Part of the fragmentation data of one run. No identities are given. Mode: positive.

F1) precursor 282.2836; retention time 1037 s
95.084[100.0]
96.090[11.5]
97.064[73.1]
97.100[80.8]
98.102[20.1]
98.118[8.0]
100.076[51.2]
102.089[32.2]
105.068[11.4]
107.084[74.5]
107.977[9.8]
108.088[17.0]
109.101[30.6]
111.081[48.2]
111.115[25.0]
114.093[35.5]
116.104[23.1]
119.086[23.8]
121.098[25.9]
123.078[15.0]
123.112[17.8]
123.130[9.4]
125.098[10.0]
133.097[8.4]
134.096[18.2]
135.115[41.6]
135.135[10.7]
137.132[12.9]
142.154[8.2]
147.137[9.6]
149.127[19.6]
158.950[11.9]
210.124[8.7]
216.807[8.6]
222.219[8.6]
240.263[22.4]

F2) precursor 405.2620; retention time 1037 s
98.040[0.7]
111.038[0.8]
112.050[1.0]
113.057[1.0]
119.085[1.8]
130.054[0.9]
132.079[0.8]
135.003[2.2]
142.064[1.9]
155.064[1.0]
171.062[1.1]
182.045[1.0]
193.121[1.5]
196.115[2.9]
197.127[1.0]
200.101[0.7]
210.138[0.7]
227.121[0.7]
232.099[1.6]
233.007[0.8]
233.086[1.0]
234.109[0.8]
264.146[0.8]
269.079[1.2]
287.184[0.7]
292.129[1.3]
293.143[5.1]
336.241[0.8]
345.219[0.8]
347.175[0.8]
349.176[0.8]
390.223[2.6]
391.224[0.7]
403.168[0.8]
403.227[1.8]
405.259[100.0]

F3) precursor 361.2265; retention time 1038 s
95.033[11.2]
95.084[11.2]
104.068[17.2]
107.049[11.7]
110.084[12.0]
111.029[11.2]
119.086[100.0]
133.066[13.3]
142.969[21.4]
155.084[12.3]
158.962[66.9]
163.062[13.1]
167.028[12.8]
175.004[15.7]
184.973[20.9]
222.999[12.5]
224.153[11.7]
240.270[13.6]
247.086[19.3]
249.123[11.2]
256.258[12.8]
268.295[81.7]
268.324[17.5]
269.299[18.3]
271.116[11.2]
276.122[11.0]
292.198[22.2]
304.156[18.3]
317.162[11.2]
318.249[16.2]
323.115[16.4]
325.369[17.5]
331.237[11.2]
332.222[10.7]
359.226[24.8]
359.326[18.5]

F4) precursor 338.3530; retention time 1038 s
95.087[80.2]
96.088[24.8]
97.065[66.9]
97.101[100.0]
100.078[33.1]
100.108[20.5]
107.088[71.9]
107.971[20.1]
109.102[41.7]
111.080[53.6]
111.119[23.0]
113.069[20.9]
114.089[33.4]
119.057[22.7]
121.100[32.7]
123.116[18.7]
125.097[59.4]
133.111[30.6]
134.095[23.0]
135.002[97.9]
135.110[36.7]
149.133[25.2]
154.166[19.1]
156.143[20.5]
159.075[30.6]
168.069[19.4]
170.148[34.9]
180.096[23.4]
198.215[30.9]
202.998[20.9]
203.137[18.7]
220.172[37.4]
233.175[19.8]
256.262[24.1]
298.319[20.5]
336.234[21.2]

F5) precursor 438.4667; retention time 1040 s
107.967[2.9]
116.110[3.3]
129.986[12.0]
135.006[3.7]
147.012[3.5]
156.984[3.2]
161.011[3.1]
165.006[3.8]
172.110[4.0]
201.234[2.9]
205.081[3.4]
208.007[3.7]
214.217[3.1]
217.102[3.2]
218.077[4.6]
232.973[5.6]
246.120[3.4]
256.290[5.4]
259.086[4.4]
265.961[3.4]
266.080[2.8]
270.282[6.3]
274.881[3.0]
302.140[2.9]
303.114[6.2]
309.100[2.8]
314.124[3.1]
329.094[3.2]
332.242[3.5]
352.245[3.2]
364.192[2.9]
371.161[3.8]
420.152[3.1]
438.464[100.0]

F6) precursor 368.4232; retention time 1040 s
114.093[1.1]
114.129[1.1]
120.984[1.0]
125.137[1.2]
129.992[1.4]
133.066[1.0]
152.068[0.9]
153.120[1.0]
161.030[1.0]
169.044[1.0]
177.159[1.0]
179.057[1.1]
189.053[1.3]
196.091[1.3]
197.121[1.1]
210.143[1.2]
212.147[1.5]
213.080[0.9]
219.967[1.0]
223.058[1.0]
223.124[1.0]
232.088[2.9]
235.204[1.0]
252.244[1.5]
260.143[1.0]
270.253[1.2]
280.091[1.4]
280.148[1.0]
283.259[0.9]
283.281[1.0]
309.104[1.1]
311.139[1.0]
322.336[1.3]
324.322[8.4]
325.382[1.2]
368.423[100.0]

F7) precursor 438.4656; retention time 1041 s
112.044[2.7]
116.056[2.9]
129.987[13.1]
132.084[3.1]
132.984[5.5]
135.008[3.5]
153.052[2.1]
156.990[2.3]
158.968[2.2]
159.076[2.6]
179.120[2.3]
180.027[2.3]
189.011[2.5]
189.090[2.3]
191.023[2.3]
200.245[3.4]
219.168[3.8]
233.987[3.1]
246.948[2.4]
256.267[2.9]
256.296[3.9]
265.955[4.6]
270.274[6.8]
292.199[2.8]
298.308[2.0]
303.125[5.7]
305.170[2.0]
315.113[6.0]
315.152[2.6]
331.202[2.2]
334.232[6.0]
344.977[2.2]
371.171[2.3]
399.244[3.4]
435.478[3.1]
438.469[100.0]

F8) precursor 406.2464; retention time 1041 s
95.088[15.8]
98.031[14.5]
111.047[16.9]
119.088[29.2]
129.987[28.7]
135.003[35.5]
142.062[30.3]
155.072[14.8]
165.015[12.0]
167.088[13.7]
171.068[13.7]
189.092[15.6]
191.094[22.1]
196.109[100.0]
197.115[29.8]
212.115[14.2]
217.138[12.3]
231.100[21.0]
232.103[30.9]
232.972[26.8]
255.134[12.3]
256.269[13.1]
265.099[16.1]
269.034[13.1]
292.125[18.6]
293.132[35.0]
294.130[16.7]
333.158[23.8]
334.183[28.1]
336.247[25.4]
338.273[13.4]
346.160[13.9]
390.216[27.6]
391.208[20.8]
402.219[18.0]
404.232[23.8]

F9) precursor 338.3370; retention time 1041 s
95.086[56.6]
97.061[34.9]
97.101[47.3]
100.076[48.8]
107.085[34.1]
109.103[24.8]
111.082[55.4]
114.092[42.2]
118.990[21.7]
121.099[26.0]
124.123[26.7]
125.096[41.1]
133.103[20.2]
134.092[18.6]
135.001[100.0]
140.100[19.8]
140.143[18.6]
142.158[21.7]
145.078[17.8]
149.129[17.8]
150.134[22.9]
151.003[30.6]
159.080[30.2]
178.039[18.6]
185.072[17.8]
195.089[26.7]
207.174[18.6]
219.186[27.1]
232.083[33.3]
254.074[18.6]
256.258[25.6]
265.277[19.0]
278.257[17.8]
293.141[22.5]
321.328[26.0]
336.253[31.0]

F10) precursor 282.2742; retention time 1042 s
95.047[6.5]
95.086[100.0]
96.087[16.4]
97.064[34.4]
97.100[51.0]
98.105[8.8]
100.078[39.3]
100.115[6.6]
102.090[6.8]
105.071[12.3]
107.084[52.7]
109.102[24.9]
111.081[37.9]
111.116[6.9]
114.094[26.8]
114.125[7.4]
119.085[9.3]
121.100[43.4]
123.143[6.6]
128.106[8.6]
129.989[9.5]
130.127[12.7]
134.096[30.4]
135.117[13.9]
136.116[6.9]
139.108[13.5]
142.154[7.3]
142.942[6.6]
147.116[8.6]
149.128[11.7]
153.133[10.1]
159.117[6.9]
163.153[6.7]
198.222[10.4]
240.272[26.8]
241.289[6.5]

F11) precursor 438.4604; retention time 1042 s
112.069[2.0]
129.988[9.7]
132.986[2.1]
135.017[2.7]
167.023[2.3]
171.093[2.3]
197.967[2.9]
199.004[2.4]
200.241[6.5]
201.006[2.1]
205.084[2.1]
214.219[4.1]
228.075[2.7]
232.087[2.2]
233.087[2.5]
233.160[2.1]
234.062[2.8]
256.300[4.7]
262.136[2.3]
270.279[5.3]
271.296[2.9]
273.262[2.6]
275.103[2.5]
279.077[2.1]
299.336[2.2]
301.089[3.0]
312.332[3.0]
315.115[2.2]
332.218[4.0]
334.231[2.2]
351.209[2.1]
355.141[2.1]
387.414[2.2]
422.172[2.4]
436.430[4.3]
438.464[100.0]

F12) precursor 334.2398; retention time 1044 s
104.990[7.8]
116.056[6.1]
117.065[11.7]
119.082[100.0]
120.083[17.2]
128.953[6.6]
129.988[81.3]
132.984[24.3]
135.121[7.5]
136.081[12.4]
148.124[8.3]
157.055[8.5]
158.975[6.3]
159.071[15.1]
161.042[13.4]
161.060[6.8]
189.007[9.0]
204.104[10.2]
204.990[10.4]
207.117[9.5]
208.884[6.8]
210.176[8.7]
212.235[10.7]
213.249[8.7]
219.195[8.0]
240.264[27.9]
240.282[34.7]
241.276[12.1]
256.255[8.7]
260.238[6.3]
269.031[8.3]
288.138[8.0]
297.139[9.5]
306.171[7.5]
332.217[29.4]
332.327[21.1]

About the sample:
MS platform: compact
Run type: blank
Method: LC-MS/MS, Bruker compact
Dataset: 20200304 WT laeA P.solitum extracts
Tags: fungi, laeA
